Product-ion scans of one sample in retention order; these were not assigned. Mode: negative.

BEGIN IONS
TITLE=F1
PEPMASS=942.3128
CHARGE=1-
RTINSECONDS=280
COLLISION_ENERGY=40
78.959 7
171.006 16
201.071 38
202.079 100
203.087 85
END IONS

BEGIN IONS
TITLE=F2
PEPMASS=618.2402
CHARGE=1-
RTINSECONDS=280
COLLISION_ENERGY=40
104.036 8
201.025 4
201.071 37
202.079 100
202.103 3
203.087 86
END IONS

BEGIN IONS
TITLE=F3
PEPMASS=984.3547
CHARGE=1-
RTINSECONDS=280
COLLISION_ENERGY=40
113.036 5
114.020 4
131.046 13
201.025 3
201.071 46
202.079 100
203.087 96
END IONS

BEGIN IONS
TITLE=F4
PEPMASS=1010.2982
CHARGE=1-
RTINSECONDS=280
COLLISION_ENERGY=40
141.017 4
201.072 40
202.054 3
202.079 100
203.087 88
END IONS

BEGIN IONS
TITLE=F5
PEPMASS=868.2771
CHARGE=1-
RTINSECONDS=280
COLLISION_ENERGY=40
201.071 34
202.079 100
202.104 3
203.087 88
END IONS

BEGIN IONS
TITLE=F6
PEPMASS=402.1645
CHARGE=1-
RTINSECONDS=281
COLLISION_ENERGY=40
127.052 4
145.062 23
201.024 5
201.071 43
202.079 100
203.051 4
203.087 96
END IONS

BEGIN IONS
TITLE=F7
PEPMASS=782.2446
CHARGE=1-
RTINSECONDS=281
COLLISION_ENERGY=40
104.035 11
186.040 3
201.026 3
201.072 44
202.079 100
203.052 3
203.087 98
END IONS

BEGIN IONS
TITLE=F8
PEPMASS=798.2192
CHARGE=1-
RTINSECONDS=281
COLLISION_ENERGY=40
201.072 40
202.079 100
202.103 3
203.087 93
END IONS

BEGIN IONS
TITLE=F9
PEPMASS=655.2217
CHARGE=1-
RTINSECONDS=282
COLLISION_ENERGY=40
201.072 36
202.079 100
203.087 94
249.969 3
324.071 3
END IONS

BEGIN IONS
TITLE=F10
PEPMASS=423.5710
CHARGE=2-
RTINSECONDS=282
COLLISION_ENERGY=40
78.959 26
134.047 14
169.856 3
201.071 48
202.079 100
203.087 84
829.280 4
END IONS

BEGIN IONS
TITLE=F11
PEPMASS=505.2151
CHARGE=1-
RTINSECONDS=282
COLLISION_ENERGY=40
59.014 7
100.040 4
101.024 3
201.024 5
201.071 41
202.079 100
203.087 92
287.033 3
475.195 5
505.214 6
END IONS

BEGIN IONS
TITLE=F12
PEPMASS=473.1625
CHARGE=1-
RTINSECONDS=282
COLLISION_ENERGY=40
63.976 3
113.036 6
131.046 16
201.071 40
202.079 100
203.087 86
378.674 3
END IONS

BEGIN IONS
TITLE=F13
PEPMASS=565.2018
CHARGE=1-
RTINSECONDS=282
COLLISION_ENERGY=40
87.009 7
201.027 4
201.072 42
202.054 4
202.079 100
203.087 88
END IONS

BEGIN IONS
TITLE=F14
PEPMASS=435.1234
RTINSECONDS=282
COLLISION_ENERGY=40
87.009 22
106.908 3
201.072 33
202.079 100
203.087 94
308.096 4
END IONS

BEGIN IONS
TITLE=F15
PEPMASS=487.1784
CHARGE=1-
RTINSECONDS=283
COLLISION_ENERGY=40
145.062 8
201.026 7
201.071 41
202.079 100
203.087 92
219.081 4
342.180 3
387.230 3
449.512 3
END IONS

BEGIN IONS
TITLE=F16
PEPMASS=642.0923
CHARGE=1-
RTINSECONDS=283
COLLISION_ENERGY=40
55.067 3
57.977 3
201.028 5
201.071 39
202.079 100
203.087 91
374.090 4
END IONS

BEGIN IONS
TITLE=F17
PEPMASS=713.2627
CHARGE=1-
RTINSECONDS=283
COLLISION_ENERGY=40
59.014 7
100.041 4
201.072 33
202.079 100
203.087 93
529.122 3
END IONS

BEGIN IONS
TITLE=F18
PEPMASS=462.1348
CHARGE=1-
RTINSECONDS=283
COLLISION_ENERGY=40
87.009 14
201.071 38
202.058 3
202.079 100
203.087 97
308.100 4
END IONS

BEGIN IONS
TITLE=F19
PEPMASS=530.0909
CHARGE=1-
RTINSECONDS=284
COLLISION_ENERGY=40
87.009 18
201.027 4
201.071 42
202.079 100
203.087 96
END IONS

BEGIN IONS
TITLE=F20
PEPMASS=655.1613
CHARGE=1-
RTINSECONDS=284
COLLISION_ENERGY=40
87.009 12
201.028 4
201.071 39
202.079 100
203.087 89
308.101 4
END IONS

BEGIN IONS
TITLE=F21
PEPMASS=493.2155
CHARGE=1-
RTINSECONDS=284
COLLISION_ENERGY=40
59.014 4
60.938 3
88.040 4
101.072 3
139.052 4
201.071 36
202.079 100
203.087 77
228.099 6
END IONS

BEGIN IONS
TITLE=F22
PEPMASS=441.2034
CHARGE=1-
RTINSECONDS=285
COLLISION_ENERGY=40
78.959 3
96.961 6
168.800 3
201.072 41
202.079 97
203.087 100
254.156 6
294.151 5
441.201 77
END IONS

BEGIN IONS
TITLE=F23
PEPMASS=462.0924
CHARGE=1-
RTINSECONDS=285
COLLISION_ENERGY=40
54.941 3
96.961 12
201.071 39
202.079 100
202.103 3
203.052 3
203.087 84
372.363 3
462.093 23
END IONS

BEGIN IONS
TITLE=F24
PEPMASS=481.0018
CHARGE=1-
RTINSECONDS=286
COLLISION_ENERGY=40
59.014 6
141.018 4
156.895 9
198.906 6
201.071 42
202.079 100
203.087 79
234.976 4
300.939 5
318.948 8
481.002 7
END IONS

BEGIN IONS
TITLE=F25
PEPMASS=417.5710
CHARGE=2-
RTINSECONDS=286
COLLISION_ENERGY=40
67.089 3
78.959 54
96.970 5
104.877 3
134.047 27
158.925 8
197.095 3
201.024 4
201.071 43
202.079 100
203.087 84
315.024 5
417.568 3
END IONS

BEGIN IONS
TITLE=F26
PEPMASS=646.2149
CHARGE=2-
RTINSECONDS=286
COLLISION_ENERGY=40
59.014 5
87.009 4
201.027 5
201.071 39
202.079 100
203.087 91
346.851 3
544.788 3
1161.097 3
END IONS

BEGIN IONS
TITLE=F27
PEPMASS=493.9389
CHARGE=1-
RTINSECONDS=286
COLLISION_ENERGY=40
145.943 7
201.027 5
201.072 46
202.079 100
203.087 93
352.914 5
412.935 3
END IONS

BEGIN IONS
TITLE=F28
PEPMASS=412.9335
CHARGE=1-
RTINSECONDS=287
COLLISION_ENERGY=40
59.014 4
201.071 39
202.054 3
202.079 100
202.103 5
203.087 74
352.914 9
END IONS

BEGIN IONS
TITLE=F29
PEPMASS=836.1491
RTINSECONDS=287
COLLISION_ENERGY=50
78.959 12
92.889 3
201.071 38
202.079 100
203.087 91
END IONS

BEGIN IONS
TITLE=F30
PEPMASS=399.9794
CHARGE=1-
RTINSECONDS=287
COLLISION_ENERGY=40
59.014 14
201.072 39
202.079 100
203.087 86
235.975 6
245.791 3
END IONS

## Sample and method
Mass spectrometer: Thermo Orbitrap Exploris 120
Sample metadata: run type: pooled QC; material: Colon; chromatography: HILIC; Premier ZHILIC column (2.1 × 100 mm, 1.7 μm)
Title: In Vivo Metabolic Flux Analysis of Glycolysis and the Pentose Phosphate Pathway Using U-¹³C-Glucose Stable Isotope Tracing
